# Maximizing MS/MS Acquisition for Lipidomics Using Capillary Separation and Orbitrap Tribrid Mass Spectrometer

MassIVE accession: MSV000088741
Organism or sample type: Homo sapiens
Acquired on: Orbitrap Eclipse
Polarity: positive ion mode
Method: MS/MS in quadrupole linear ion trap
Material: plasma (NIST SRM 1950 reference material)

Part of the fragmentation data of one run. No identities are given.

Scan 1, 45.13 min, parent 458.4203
(74.0840,22);
(88.0890,49);
(109.0130,20);
(127.0820,100);
(153.0871,25);
(181.0520,45);
(199.0290,24);
(203.1500,26);
(308.1450,37);
(387.4310,16)

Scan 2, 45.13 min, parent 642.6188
(102.0870,15);
(147.0260,19);
(161.0620,12);
(174.8580,7);
(203.1841,6);
(257.3051,10);
(369.3090,100);
(385.1741,7);
(406.6790,6);
(607.6041,9)

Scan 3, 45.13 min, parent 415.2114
(71.0731,8);
(73.0010,13);
(73.9850,11);
(85.0841,8);
(91.0170,7);
(119.1170,100);
(120.0730,55);
(123.1141,9);
(255.0950,7);
(345.8230,12)

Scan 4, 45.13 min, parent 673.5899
(369.3831,54);
(382.7100,100);
(397.7040,23);
(424.7650,51);
(466.8740,93);
(481.8670,36);
(508.9051,76);
(523.8500,51);
(550.9951,73);
(551.3890,36)

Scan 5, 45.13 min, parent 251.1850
(57.0240,33);
(58.9371,100);
(59.9490,29);
(100.9880,31);
(149.9261,41);
(196.1120,34);
(210.1851,24);
(223.9860,26);
(234.2380,79);
(235.0480,59)

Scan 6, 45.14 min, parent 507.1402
(88.1180,14);
(123.0210,100);
(124.0191,50);
(353.8510,35);
(366.8891,13);
(367.3320,13);
(380.7131,14);
(382.0270,51);
(384.7541,15);
(423.8800,56)

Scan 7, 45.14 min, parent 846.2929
(148.9570,35);
(184.1920,32);
(221.0931,59);
(224.9270,61);
(239.0520,93);
(286.2900,100);
(295.1300,48);
(299.1960,33);
(369.1141,29);
(547.8540,29)

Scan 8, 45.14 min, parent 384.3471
(56.9430,27);
(58.9521,32);
(69.0280,13);
(83.0780,14);
(88.1081,14);
(102.1230,20);
(202.1380,13);
(334.8231,16);
(338.2180,12);
(356.9550,100)

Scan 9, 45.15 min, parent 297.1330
(54.9730,21);
(57.0121,27);
(73.0110,18);
(83.0040,17);
(91.1080,27);
(225.0711,33);
(225.9230,15);
(227.0101,100);
(229.0570,20);
(283.0870,19)

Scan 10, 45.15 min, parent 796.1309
(102.0390,100);
(183.9751,100);
(498.6080,8);
(513.1420,10);
(553.0920,16);
(555.7990,7);
(584.9451,15);
(588.7960,7);
(601.1711,8);
(750.3180,8)

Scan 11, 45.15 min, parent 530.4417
(71.0160,33);
(72.9500,30);
(83.0960,23);
(102.0640,39);
(104.9830,100);
(123.0381,28);
(164.9231,22);
(369.3851,26);
(370.2800,36);
(513.3540,39)

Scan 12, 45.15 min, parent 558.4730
(99.1020,21);
(135.0690,23);
(153.0580,21);
(370.2530,43);
(397.3440,77);
(398.3651,100);
(401.9180,68);
(492.7111,27);
(498.9880,22);
(542.3300,36)

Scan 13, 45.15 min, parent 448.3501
(71.0950,26);
(85.1040,25);
(91.0370,17);
(102.1271,19);
(149.0040,100);
(150.0580,22);
(167.1340,34);
(360.1040,17);
(361.8040,23);
(362.2600,16)

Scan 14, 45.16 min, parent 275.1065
(56.9610,16);
(105.0210,100);
(106.9661,12);
(109.0450,13);
(123.0870,25);
(135.0851,10);
(149.1771,8);
(162.9831,8);
(173.0550,10);
(196.9660,40)

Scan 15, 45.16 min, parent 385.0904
(91.0880,10);
(149.0850,14);
(167.0320,13);
(221.0820,29);
(224.9890,67);
(226.9620,13);
(239.0780,34);
(295.1260,10);
(299.0670,17);
(356.7360,100)

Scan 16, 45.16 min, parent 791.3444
(86.1001,4);
(184.0350,100);
(241.1120,4);
(314.3241,31);
(315.3311,58);
(493.4160,7);
(521.4390,7);
(609.4380,5);
(756.6460,11);
(775.3281,23)

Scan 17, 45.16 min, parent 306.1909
(56.9840,11);
(72.9490,21);
(88.0840,100);
(97.0941,6);
(99.1220,86);
(112.0721,8);
(113.0460,22);
(264.1770,7);
(288.1360,7);
(306.1890,39)

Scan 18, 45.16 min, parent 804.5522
(80.9500,4);
(86.0390,14);
(109.1471,2);
(146.8941,25);
(184.1060,23);
(312.9580,3);
(427.2340,3);
(599.5381,8);
(621.5640,100);
(745.5150,42)

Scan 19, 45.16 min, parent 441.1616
(58.9320,50);
(60.0150,50);
(88.1080,100);
(99.0420,66);
(100.0420,42);
(353.1461,53);
(356.0010,31);
(357.9780,33);
(372.0710,37);
(399.8760,35)

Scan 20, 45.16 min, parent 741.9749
(184.0720,100);
(424.7530,29);
(439.1601,33);
(441.9710,27);
(509.0240,42);
(551.4690,23);
(556.8280,29);
(617.9770,36);
(655.3430,32);
(681.3080,37)

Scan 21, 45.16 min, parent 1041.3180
(385.7920,49);
(428.0400,65);
(469.9850,45);
(484.9071,74);
(511.0650,44);
(519.9400,40);
(526.8710,70);
(552.9521,61);
(553.9720,100);
(585.0700,48)

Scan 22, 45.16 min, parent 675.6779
(161.1230,15);
(184.0461,16);
(369.3660,100);
(383.7990,33);
(426.0290,15);
(467.9351,35);
(482.8351,13);
(509.9431,31);
(524.9600,21);
(551.9711,42)

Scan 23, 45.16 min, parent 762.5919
(124.9561,2);
(184.0661,100);
(185.0730,25);
(185.9740,11)

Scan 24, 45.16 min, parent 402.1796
(99.0191,100);
(100.0640,45);
(221.0641,47);
(222.0641,66);
(225.0580,87);
(225.9540,93);
(239.0510,49);
(240.1200,59);
(296.1451,96);
(300.0540,42)

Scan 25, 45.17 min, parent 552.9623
(222.1071,2);
(222.9951,3);
(240.1930,2);
(297.1360,2);
(356.7620,31);
(384.8140,100);
(425.6710,2);
(426.8070,71);
(468.8380,44);
(510.9341,19)

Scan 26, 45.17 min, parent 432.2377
(68.9370,7);
(83.0190,4);
(88.0530,5);
(98.9930,13);
(102.0980,6);
(118.9880,100);
(135.1020,40);
(145.0030,5);
(147.0350,7);
(361.9691,9)

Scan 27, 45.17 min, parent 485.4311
(58.9081,100);
(85.0690,10);
(102.0931,66);
(122.9710,12);
(202.1010,22);
(356.7431,8);
(357.8660,8);
(401.3280,11);
(401.7290,20);
(467.4660,9)

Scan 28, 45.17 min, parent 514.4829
(88.0620,100);
(89.0691,23);
(358.0360,5);
(371.3851,6);
(385.7620,21);
(399.3450,5);
(399.7210,15);
(400.0880,7);
(403.4660,10);
(431.9180,8)

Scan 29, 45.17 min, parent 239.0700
(57.0250,56);
(69.0691,19);
(73.0500,41);
(89.0670,34);
(91.0441,79);
(95.0220,29);
(104.9290,45);
(123.0530,22);
(163.0650,22);
(221.0860,100)

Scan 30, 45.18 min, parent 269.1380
(55.8910,10);
(56.9601,36);
(69.0561,10);
(71.0850,19);
(88.0311,11);
(95.0510,12);
(99.0871,100);
(100.0491,54);
(158.0830,18);
(228.1730,11)

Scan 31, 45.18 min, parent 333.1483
(56.9291,21);
(80.9770,17);
(97.0870,22);
(99.0360,26);
(121.0110,22);
(149.0590,24);
(150.0320,23);
(162.9450,18);
(197.0751,100);
(291.0650,21)

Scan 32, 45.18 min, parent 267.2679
(57.0000,100);
(68.9800,22);
(71.0970,19);
(94.9631,26);
(97.1161,21);
(98.9720,22);
(109.0990,46);
(121.0780,19);
(165.1941,20);
(249.2200,23)

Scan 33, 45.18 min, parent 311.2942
(56.9520,10);
(73.0171,18);
(83.0390,4);
(91.0441,17);
(97.0980,5);
(221.1631,80);
(225.0300,38);
(227.0210,6);
(238.2451,3);
(239.0670,100)

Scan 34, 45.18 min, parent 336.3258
(57.0140,57);
(68.9231,50);
(74.0211,39);
(80.9540,54);
(109.0431,69);
(121.0431,72);
(123.1330,40);
(148.9151,56);
(150.0320,47);
(319.2081,100)

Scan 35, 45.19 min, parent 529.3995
(85.1220,6);
(88.0260,3);
(103.0840,20);
(104.0691,64);
(145.0680,3);
(184.0500,100);
(202.0530,4);
(452.2361,3);
(476.1080,3);
(511.4590,19)

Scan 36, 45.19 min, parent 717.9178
(386.6670,65);
(428.7950,52);
(443.7831,33);
(470.7751,43);
(471.1870,28);
(512.9000,100);
(523.8621,48);
(565.7810,34);
(580.9010,62);
(607.9551,38)

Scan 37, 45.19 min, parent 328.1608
(57.0230,11);
(72.9370,6);
(90.9581,5);
(99.0090,24);
(102.0910,5);
(221.0690,91);
(225.1050,28);
(227.0500,6);
(234.1590,5);
(239.0551,100)

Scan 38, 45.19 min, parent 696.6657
(369.3200,81);
(386.7300,23);
(428.6720,17);
(429.0550,13);
(470.8660,32);
(485.8600,19);
(512.8651,42);
(528.0391,28);
(554.9410,100);
(586.9580,22)

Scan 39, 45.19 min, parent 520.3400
(85.0780,8);
(86.1211,8);
(104.0561,58);
(158.9770,6);
(184.1210,100);
(264.2010,7);
(298.9821,11);
(382.3100,7);
(383.2701,6);
(502.3410,11)

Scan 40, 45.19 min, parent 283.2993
(54.9491,11);
(56.9911,2);
(88.0861,38);
(142.1110,100)

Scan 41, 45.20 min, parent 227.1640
(54.9370,100);
(56.9580,4);
(69.0240,4);
(73.0280,19);
(81.0050,2);
(94.9800,4);
(97.0960,3);
(100.0640,5);
(109.0960,3);
(121.1121,4)

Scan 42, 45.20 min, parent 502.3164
(71.0621,4);
(74.0100,9);
(75.0161,4);
(85.0641,4);
(88.1201,100);
(119.0790,10);
(308.0920,10);
(359.3850,4);
(361.2790,4);
(484.0830,4)

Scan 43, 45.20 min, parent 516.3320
(85.0720,15);
(87.9111,13);
(102.1290,100);
(119.0790,26);
(220.9631,28);
(225.0720,57);
(227.0081,16);
(238.9180,43);
(284.7710,14);
(355.0270,24)

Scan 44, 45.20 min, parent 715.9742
(384.8240,99);
(399.7290,33);
(426.7730,92);
(441.7220,40);
(468.8840,90);
(483.7420,24);
(510.9081,100);
(514.8130,34);
(578.8981,54);
(605.8970,53)

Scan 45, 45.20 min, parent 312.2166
(56.9491,83);
(91.0411,28);
(149.1671,22);
(221.0430,55);
(222.0440,94);
(226.1710,22);
(239.0780,40);
(240.0940,100);
(249.1340,71);
(267.1671,49)

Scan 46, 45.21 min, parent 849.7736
(95.0691,15);
(184.1460,13);
(549.4900,26);
(550.6610,53);
(551.5050,12);
(552.5350,30);
(575.6240,31);
(576.4600,100);
(577.5231,17);
(578.4800,47)

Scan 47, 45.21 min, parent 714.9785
(383.6801,61);
(425.9170,92);
(467.9500,71);
(482.7640,36);
(510.0091,100);
(513.6740,31);
(541.8520,53);
(577.9301,51);
(590.9380,35);
(605.0140,62)

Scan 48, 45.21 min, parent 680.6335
(312.3080,91);
(383.3470,15);
(495.2220,64);
(495.7241,16);
(514.9820,22);
(551.2720,81);
(556.9041,27);
(607.5110,100);
(662.5540,24);
(663.4540,32)

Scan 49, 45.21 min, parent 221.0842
(57.0010,6);
(73.0180,16);
(74.9721,7);
(91.0051,15);
(93.1100,9);
(95.0851,5);
(121.0080,5);
(148.9850,100);
(177.0500,6);
(208.9691,8)

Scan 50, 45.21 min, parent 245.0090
(54.9991,100);
(83.1031,73);
(84.0870,60);
(99.0891,87);
(119.0640,65);
(121.0211,47);
(144.9970,55);
(160.9240,63);
(162.9310,76);
(217.0220,78)

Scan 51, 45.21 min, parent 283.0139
(55.0381,10);
(56.9621,3);
(69.0011,2);
(71.0840,2);
(81.0150,1);
(88.0591,35);
(95.0241,1);
(142.0871,100);
(210.9951,2)

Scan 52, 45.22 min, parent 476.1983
(88.0520,68);
(142.0361,100);
(148.9740,39);
(167.0240,47);
(222.0540,48);
(239.1180,38);
(240.9890,55);
(297.0870,37);
(300.0890,44);
(372.1291,90)

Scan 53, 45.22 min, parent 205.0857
(88.0530,40);
(120.9981,32);
(148.9510,29);
(150.0660,100);
(159.9640,56);
(162.0631,36);
(164.9880,29);
(177.9800,90);
(188.0811,50);
(191.0450,30)

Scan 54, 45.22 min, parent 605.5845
(71.0280,42);
(81.0730,67);
(83.1100,54);
(85.1081,45);
(95.0471,100);
(97.1171,69);
(109.0750,67);
(121.0420,47);
(299.3101,62);
(570.5700,61)

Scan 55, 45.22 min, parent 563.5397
(68.9550,88);
(71.0420,82);
(81.0000,36);
(85.1060,100);
(95.0731,61);
(97.0651,87);
(109.0191,41);
(111.1180,59);
(123.1120,23);
(135.1270,23)

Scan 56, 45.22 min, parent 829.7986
(85.1220,3);
(109.1230,3);
(184.0690,13);
(225.2211,6);
(272.1750,3);
(523.4520,35);
(523.8611,4);
(570.5760,100);
(646.4990,6);
(770.5400,3)

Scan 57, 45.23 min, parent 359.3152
(54.9651,10);
(57.0291,14);
(71.0360,10);
(84.9910,7);
(95.0660,10);
(97.0641,6);
(99.0421,100);
(99.9591,43);
(270.1430,14);
(341.2390,7)

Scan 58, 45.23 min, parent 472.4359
(88.0611,98);
(127.1410,51);
(203.0561,44);
(213.1210,35);
(231.2540,100);
(356.3221,65);
(356.6990,75);
(374.8360,38);
(384.7941,43);
(402.3560,39)

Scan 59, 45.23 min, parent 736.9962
(356.6941,34);
(426.7071,49);
(468.8350,57);
(483.7520,49);
(511.0000,89);
(525.7390,67);
(552.9150,79);
(616.8561,37);
(619.9731,80);
(658.9821,100)

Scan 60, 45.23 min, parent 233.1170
(56.9850,100);
(58.9300,27);
(95.0660,28);
(104.9761,27);
(121.0601,33);
(159.0440,23);
(163.0840,23);
(177.0740,32);
(177.9111,28);
(215.1100,32)

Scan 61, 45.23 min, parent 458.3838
(74.0330,25);
(88.0800,43);
(102.1090,50);
(127.1210,100);
(153.0741,23);
(180.9950,20);
(185.1400,27);
(194.0251,24);
(203.0781,54);
(308.3160,75)

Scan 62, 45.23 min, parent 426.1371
(100.9510,10);
(228.9841,40);
(270.9670,22);
(289.1730,6);
(348.9690,9);
(349.3181,6);
(355.7700,100);
(369.6801,7);
(370.1230,5);
(383.7790,23)

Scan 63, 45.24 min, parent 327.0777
(57.0171,8);
(69.0680,6);
(91.0940,6);
(98.9020,23);
(102.0171,12);
(221.1140,87);
(225.0600,32);
(234.0980,6);
(239.0800,100);
(243.9570,6)

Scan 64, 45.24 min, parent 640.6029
(68.9390,14);
(95.0281,20);
(107.0740,19);
(123.0930,18);
(283.2480,17);
(311.2750,16);
(339.1671,26);
(341.2331,27);
(369.4060,100);
(605.3690,15)

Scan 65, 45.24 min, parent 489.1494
(72.9911,19);
(75.0030,15);
(91.0841,21);
(105.0470,80);
(119.0630,19);
(122.9800,46);
(148.9720,14);
(401.0720,28);
(411.0920,62);
(419.0660,100)

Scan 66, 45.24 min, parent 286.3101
(56.9321,100);
(70.9860,36);
(85.0520,22);
(97.1300,30);
(99.0520,28);
(124.9740,26);
(152.9631,25);
(233.1271,19);
(244.0450,32);
(269.8191,19)

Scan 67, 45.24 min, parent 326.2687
(57.0041,13);
(58.9621,49);
(71.0320,16);
(85.0611,8);
(88.9291,10);
(117.0001,10);
(121.0100,14);
(165.1530,10);
(183.0510,10);
(241.9770,100)

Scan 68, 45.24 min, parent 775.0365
(315.2950,33);
(383.7141,42);
(425.9001,42);
(467.8961,46);
(509.9030,100);
(513.8880,42);
(541.9400,56);
(577.9161,43);
(605.0870,32);
(714.9910,48)

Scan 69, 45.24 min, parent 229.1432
(54.9260,4);
(56.9920,2);
(69.0390,14);
(83.0720,2);
(88.1151,7);
(96.9890,2);
(100.0891,100);
(114.0230,15);
(115.0380,6);
(141.8830,2)

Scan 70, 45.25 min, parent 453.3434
(86.9940,9);
(102.0410,8);
(209.0911,36);
(210.0340,15);
(226.1351,15);
(227.2301,12);
(326.3751,8);
(336.0050,7);
(336.3700,10);
(435.3230,100)

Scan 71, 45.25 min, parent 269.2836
(57.0461,6);
(68.9840,4);
(81.0480,5);
(83.0320,3);
(94.9840,2);
(99.0421,100);
(109.0990,2);
(195.0150,2);
(213.0520,3);
(251.1810,2)

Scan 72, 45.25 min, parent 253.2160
(56.9731,80);
(81.0510,34);
(95.1340,38);
(98.9040,87);
(107.0210,25);
(123.0940,32);
(141.1071,64);
(179.0740,39);
(197.1230,100);
(235.1061,32)

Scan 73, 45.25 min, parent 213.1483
(54.8910,48);
(56.9341,49);
(69.0080,100);
(95.0651,18);
(99.0480,52);
(111.0380,22);
(126.0900,23);
(139.0090,21);
(141.0871,41);
(195.0130,18)

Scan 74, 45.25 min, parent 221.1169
(56.9120,7);
(72.9840,95);
(73.9910,69);
(91.0871,100);
(95.0441,6);
(96.0790,9);
(162.1451,6);
(166.0260,11);
(180.0630,11);
(208.0401,6)

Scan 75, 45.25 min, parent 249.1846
(57.0080,100);
(59.0540,41);
(81.0780,44);
(88.0910,62);
(119.1040,44);
(138.0361,31);
(193.9890,59);
(208.1640,32);
(222.0980,31);
(232.0570,82)

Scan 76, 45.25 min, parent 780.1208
(86.1080,23);
(88.0740,22);
(146.8961,32);
(184.1270,100);
(514.6951,26);
(523.9530,15);
(551.0140,24);
(583.0370,22);
(597.6030,71);
(721.5240,30)

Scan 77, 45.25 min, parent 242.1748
(69.0680,49);
(71.0050,63);
(81.0230,41);
(86.0061,39);
(88.0300,100);
(157.9480,45);
(185.9591,48);
(197.1790,38);
(200.0100,63);
(214.1721,79)

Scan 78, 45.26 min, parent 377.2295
(74.0770,8);
(87.9291,7);
(102.1240,100);
(105.1271,18);
(179.0820,8);
(185.0640,11);
(236.9291,8);
(290.2801,7);
(336.1310,54);
(360.3170,8)

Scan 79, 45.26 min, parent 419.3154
(57.0460,35);
(71.1010,66);
(71.9500,16);
(84.9891,25);
(148.8350,48);
(149.9551,22);
(150.9441,27);
(171.0910,100);
(172.0681,54);
(403.3981,14)

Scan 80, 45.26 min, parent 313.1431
(54.9411,100);
(70.9891,34);
(81.0780,61);
(91.1050,44);
(121.1451,59);
(138.9971,91);
(148.9870,43);
(203.0531,93);
(225.0590,42);
(226.1250,87)

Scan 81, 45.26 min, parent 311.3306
(56.9730,8);
(71.0480,7);
(72.9920,18);
(83.0021,6);
(90.9600,15);
(95.1120,7);
(135.0490,4);
(221.0941,77);
(225.0660,36);
(239.0421,100)

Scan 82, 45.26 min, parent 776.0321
(384.7880,41);
(426.8550,51);
(468.9160,59);
(483.9100,28);
(510.9150,100);
(514.9431,49);
(542.8800,65);
(578.9301,44);
(605.9761,38);
(716.0500,64)

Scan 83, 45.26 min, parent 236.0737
(55.9600,10);
(57.0210,47);
(58.0050,12);
(95.0630,39);
(102.0870,20);
(104.0750,21);
(141.0080,57);
(179.0650,13);
(180.1100,47);
(219.0170,100)

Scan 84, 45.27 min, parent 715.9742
(385.8151,64);
(400.7320,50);
(427.7851,57);
(442.8810,45);
(469.8920,97);
(484.9840,50);
(511.9930,100);
(515.7640,47);
(579.8820,99);
(606.9700,63)

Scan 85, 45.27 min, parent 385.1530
(72.9660,25);
(149.0530,42);
(166.9820,26);
(221.0060,28);
(225.0990,53);
(226.0881,21);
(227.0031,100);
(239.1030,21);
(241.1740,36);
(358.6910,51)

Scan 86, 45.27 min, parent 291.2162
(56.9570,33);
(80.9980,13);
(95.0180,13);
(105.0431,26);
(109.0280,16);
(121.0150,100);
(123.0351,13);
(196.9840,48);
(255.1701,18);
(273.1240,35)

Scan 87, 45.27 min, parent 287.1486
(57.0571,46);
(69.0150,59);
(95.0461,58);
(99.1130,100);
(109.1110,49);
(111.1080,58);
(135.0140,60);
(147.1040,52);
(161.0760,55);
(175.1240,51)

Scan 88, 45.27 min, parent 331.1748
(56.9821,10);
(70.9750,8);
(83.0671,10);
(91.0061,18);
(98.9510,100);
(109.1130,9);
(148.8150,9);
(229.0140,23);
(270.9741,13);
(313.2160,16)

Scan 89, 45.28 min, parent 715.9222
(384.7161,85);
(426.7650,92);
(468.9150,81);
(483.8070,46);
(510.8730,100);
(514.8511,34);
(522.0820,29);
(542.9321,60);
(578.9240,54);
(605.9830,44)

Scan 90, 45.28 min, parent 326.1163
(56.9311,8);
(58.9790,41);
(71.1031,14);
(84.9501,8);
(88.0320,12);
(121.1580,13);
(165.1060,9);
(183.1540,13);
(241.9711,100);
(284.0490,8)

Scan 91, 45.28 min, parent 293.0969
(57.0140,14);
(58.9640,10);
(83.0810,5);
(101.0680,89);
(123.0250,100);
(148.9171,19);
(162.9851,6);
(197.0300,12);
(209.0580,6);
(217.2131,7)

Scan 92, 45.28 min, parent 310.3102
(56.9460,25);
(58.8960,59);
(59.9200,21);
(68.9700,23);
(70.9460,16);
(83.0340,17);
(101.0270,100);
(123.0660,23);
(149.0551,14);
(265.1470,16)

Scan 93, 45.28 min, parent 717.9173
(184.0620,100);
(384.9680,46);
(386.7541,27);
(468.7620,27);
(471.8220,26);
(499.8870,23);
(552.9350,33);
(553.8610,23);
(620.2551,23);
(658.9951,54)

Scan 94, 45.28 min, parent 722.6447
(74.0110,100);
(88.1230,40);
(146.9981,39);
(159.0210,18);
(184.2050,11);
(369.3900,53);
(490.3410,18);
(543.1711,9);
(598.3860,11);
(598.7150,35)

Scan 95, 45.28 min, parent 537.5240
(56.9761,58);
(71.0411,100);
(81.0321,16);
(85.0440,48);
(95.0501,18);
(148.9240,17);
(282.1360,18);
(299.1381,47);
(300.0160,63);
(415.9550,26)

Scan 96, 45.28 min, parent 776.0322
(428.8361,100);
(443.7851,33);
(470.8410,83);
(512.1461,35);
(512.9120,97);
(516.8620,88);
(544.9141,65);
(580.7890,72);
(607.9900,67);
(717.9960,97)

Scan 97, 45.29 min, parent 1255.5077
(384.7570,10);
(412.7290,14);
(454.8760,19);
(496.8850,18);
(511.8481,15);
(538.8541,60);
(619.9100,29);
(620.4110,12);
(620.8771,100);
(684.9760,12)

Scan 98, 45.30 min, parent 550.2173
(222.0030,5);
(239.0600,7);
(240.0011,7);
(241.0780,6);
(301.1241,5);
(356.7250,34);
(384.7650,100);
(426.8330,61);
(468.9351,34);
(510.9010,19)

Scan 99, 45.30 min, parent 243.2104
(54.9761,100);
(56.8990,63);
(81.0120,57);
(95.0100,92);
(109.0680,77);
(113.0301,59);
(133.1290,61);
(135.1510,61);
(147.0310,88);
(161.0561,69)

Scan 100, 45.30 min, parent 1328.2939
(107.0660,3);
(147.1490,3);
(307.1341,26);
(313.2321,4);
(369.3560,18);
(370.3300,3);
(642.0171,3);
(674.5230,3);
(675.5790,100);
(677.8600,7)

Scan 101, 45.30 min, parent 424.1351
(99.0260,100);
(101.9560,8);
(123.0550,6);
(132.9180,8);
(177.0850,6);
(284.6970,5);
(353.6721,38);
(378.1611,5);
(382.1281,11);
(407.4600,6)

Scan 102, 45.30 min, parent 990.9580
(97.0921,14);
(109.0311,11);
(110.9890,15);
(135.0970,11);
(159.1280,15);
(338.3981,100);
(369.3661,55);
(623.3400,11);
(750.1180,23);
(973.0181,11)

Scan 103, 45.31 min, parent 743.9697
(183.9840,17);
(354.9821,15);
(412.8481,34);
(427.6890,28);
(454.8250,52);
(469.5231,19);
(496.8990,70);
(511.9070,82);
(538.8820,100);
(620.9520,97)

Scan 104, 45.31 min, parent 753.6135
(86.1081,3);
(95.0961,2);
(102.0760,23);
(184.0750,100);
(185.0641,32);
(186.1001,11);
(509.1160,2);
(570.5341,7);
(570.9420,3);
(696.5051,2)

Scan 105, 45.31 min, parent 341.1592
(54.9690,14);
(56.9211,19);
(71.0860,11);
(72.9950,100);
(81.1030,11);
(91.0670,96);
(95.0461,9);
(99.0191,92);
(109.0740,7);
(325.1220,45)

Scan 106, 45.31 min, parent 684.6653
(95.0101,45);
(109.0470,65);
(160.8710,48);
(167.0010,39);
(369.2280,41);
(411.3780,43);
(425.5230,41);
(439.4151,100);
(518.8630,56);
(551.5400,38)

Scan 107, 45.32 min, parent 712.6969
(353.6680,43);
(381.4680,42);
(381.9120,54);
(465.8581,66);
(495.5991,44);
(508.0720,97);
(511.9881,39);
(539.5730,49);
(571.5200,100);
(575.8990,40)

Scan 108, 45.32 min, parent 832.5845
(86.1120,20);
(183.9810,100);
(225.0601,20);
(239.0770,34);
(284.9860,17);
(298.9900,50);
(354.9910,90);
(358.9720,30);
(649.5600,99);
(773.5680,50)

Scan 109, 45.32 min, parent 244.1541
(54.9561,69);
(57.0150,8);
(72.9330,27);
(83.0871,100);
(111.9080,8);
(160.0211,13);
(188.0421,9);
(202.1791,6);
(215.9380,9);
(226.1040,9)

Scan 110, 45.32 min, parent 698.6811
(239.1340,86);
(360.9100,48);
(514.9741,84);
(515.8740,46);
(529.8090,67);
(533.0670,55);
(551.0751,48);
(556.6671,54);
(557.0540,100);
(672.3460,66)

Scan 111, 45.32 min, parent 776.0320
(88.0730,34);
(471.7701,46);
(487.8130,29);
(512.8290,45);
(513.8700,55);
(549.9550,28);
(581.8171,100);
(582.4561,31);
(609.1230,30);
(718.9501,64)

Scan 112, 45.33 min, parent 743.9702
(183.9401,91);
(427.4890,25);
(428.6581,36);
(470.8340,26);
(497.8610,40);
(512.8510,84);
(527.0411,25);
(539.9200,100);
(579.8361,34);
(621.8040,86)

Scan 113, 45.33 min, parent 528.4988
(59.9870,4);
(86.0320,6);
(104.1030,77);
(144.9981,4);
(184.0251,100);
(202.1090,4);
(403.7580,4);
(511.3461,10);
(511.6910,6);
(526.3350,3)

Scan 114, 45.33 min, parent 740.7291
(88.0271,100);
(184.0281,67);
(185.1350,13);
(467.4010,9);
(493.8570,12);
(508.8591,11);
(523.3630,9);
(536.0211,13);
(551.5001,7);
(599.3930,11)

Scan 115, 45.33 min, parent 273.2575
(81.0861,61);
(95.1130,70);
(105.0931,57);
(109.0440,54);
(119.0050,49);
(133.0240,67);
(147.1200,100);
(161.0840,81);
(175.0370,54);
(255.2110,79)

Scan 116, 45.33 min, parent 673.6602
(305.1591,45);
(353.6990,26);
(370.3091,54);
(371.3590,58);
(381.9000,33);
(397.8630,25);
(423.7230,46);
(465.8940,71);
(507.9470,79);
(550.1370,100)

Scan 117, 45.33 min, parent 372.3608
(72.9990,44);
(91.0691,41);
(101.0390,56);
(110.9990,81);
(112.0070,35);
(129.0750,100);
(130.1010,47);
(147.0770,60);
(286.0440,68);
(356.0770,39)

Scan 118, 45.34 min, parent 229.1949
(54.9411,50);
(56.9890,30);
(69.0871,100);
(83.0510,31);
(88.0720,44);
(95.0950,47);
(108.0600,36);
(114.0301,91);
(115.0570,53);
(150.8961,31)
